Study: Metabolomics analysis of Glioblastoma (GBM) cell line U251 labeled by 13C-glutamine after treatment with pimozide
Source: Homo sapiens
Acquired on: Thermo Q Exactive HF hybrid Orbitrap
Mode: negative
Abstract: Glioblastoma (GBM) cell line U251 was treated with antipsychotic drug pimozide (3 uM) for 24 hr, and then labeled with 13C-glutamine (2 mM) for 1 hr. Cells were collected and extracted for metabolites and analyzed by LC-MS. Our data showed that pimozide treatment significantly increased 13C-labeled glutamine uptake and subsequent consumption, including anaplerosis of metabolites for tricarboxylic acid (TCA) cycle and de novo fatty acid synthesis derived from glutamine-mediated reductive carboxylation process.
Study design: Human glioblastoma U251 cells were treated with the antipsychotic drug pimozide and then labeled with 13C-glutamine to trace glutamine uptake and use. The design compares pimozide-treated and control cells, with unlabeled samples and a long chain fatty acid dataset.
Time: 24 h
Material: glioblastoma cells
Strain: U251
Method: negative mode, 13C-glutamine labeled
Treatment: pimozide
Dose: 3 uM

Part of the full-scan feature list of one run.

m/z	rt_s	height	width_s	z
287.984	307	6.1e5	3	1
129.976	307	5.5e5	3	-
210.007	307	2.6e5	4	-
178.018	307	2.0e5	5	-
103.004	308	1.5e6	2	1
187.861	308	4.3e5	5	-
189.858	308	2.6e5	5	-
292.070	312	2.6e5	2	1
72.993	312	2.0e5	14	-
203.056	312	1.8e5	9	-
175.025	313	5.8e5	29	1
371.059	313	1.8e5	2	1
145.051	316	2.2e5	5	-
329.085	316	3.9e5	3	1
326.110	316	2.9e5	2	1
134.047	317	7.4e5	3	1
266.089	317	2.2e5	2	-
289.067	318	1.5e6	3	1
306.058	318	1.0e6	3	-
119.035	318	2.8e5	7	-
497.166	318	2.8e5	3	-
524.298	319	5.4e5	3	1
248.080	319	3.9e5	3	-
522.283	320	1.5e6	3	1
315.833	320	9.5e5	20	-
317.830	320	7.3e5	20	1
291.883	320	2.0e5	28	-
261.812	320	2.8e5	13	-
218.067	321	1.2e6	26	1
181.072	321	3.7e5	3	-
171.043	321	2.4e5	3	-
197.808	321	1.7e6	7	-
195.811	321	1.4e6	7	-
256.822	321	5.0e5	12	-
621.304	322	6.5e5	3	1
496.267	322	4.0e5	3	-
201.802	322	1.8e5	7	-
190.018	322	2.1e5	5	-
599.319	322	6.7e5	3	1
199.805	323	8.1e5	7	1
189.040	323	8.6e5	13	1
619.289	323	5.6e5	3	1
494.251	323	2.8e5	3	1
597.304	323	8.9e5	3	1
132.029	324	3.0e5	5	-
88.039	325	2.7e5	4	-
129.019	325	1.2e6	4	-
133.033	325	1.1e6	4	-
176.019	325	9.5e5	4	-
178.026	325	1.4e6	4	1
111.009	325	3.1e5	4	-
201.999	325	2.3e5	7	-
115.022	325	3.1e5	4	-
190.072	325	1.4e6	6	-
185.022	325	2.4e5	5	-
85.029	325	2.3e5	4	-
571.288	325	1.9e5	3	1
204.944	325	3.9e5	60	-
569.273	327	1.8e5	3	1
133.014	327	3.3e5	19	-
167.837	328	7.5e5	15	-
132.868	328	6.4e5	28	-
169.834	328	1.0e6	15	-
134.865	328	6.4e5	28	-
171.831	328	5.5e5	15	-
136.863	328	2.3e5	28	-
150.031	332	2.0e5	6	-
246.937	332	4.8e5	42	-
260.965	332	3.8e5	11	-
213.880	332	1.3e6	28	-
177.903	332	5.4e5	36	-
215.876	332	5.1e5	28	-
195.905	332	2.6e5	19	-
248.932	332	2.5e5	14	-
232.933	334	2.8e5	12	-
209.045	334	2.4e5	11	-
208.934	334	3.3e5	11	-
210.931	334	1.9e5	10	-
245.947	334	1.8e5	37	-
170.024	334	2.4e5	2	-
262.962	334	2.2e5	11	-
146.028	334	8.4e5	6	-
187.942	335	3.5e5	13	1
185.022	336	2.3e5	3	-
324.922	338	2.7e5	4	-
220.766	338	2.0e5	3	-
306.912	338	3.1e5	3	1
361.780	338	2.7e5	3	1
208.786	338	2.2e5	3	-
345.719	338	8.9e5	2	1
259.731	338	6.3e5	3	-
206.789	338	4.8e5	3	-
222.765	338	4.8e5	3	-
180.842	338	4.4e5	3	-
178.844	338	4.4e5	3	-
303.681	338	4.3e5	2	-
343.721	338	4.2e5	2	1
224.763	338	3.8e5	3	-
241.757	338	3.5e5	2	-
204.791	338	3.1e5	3	-
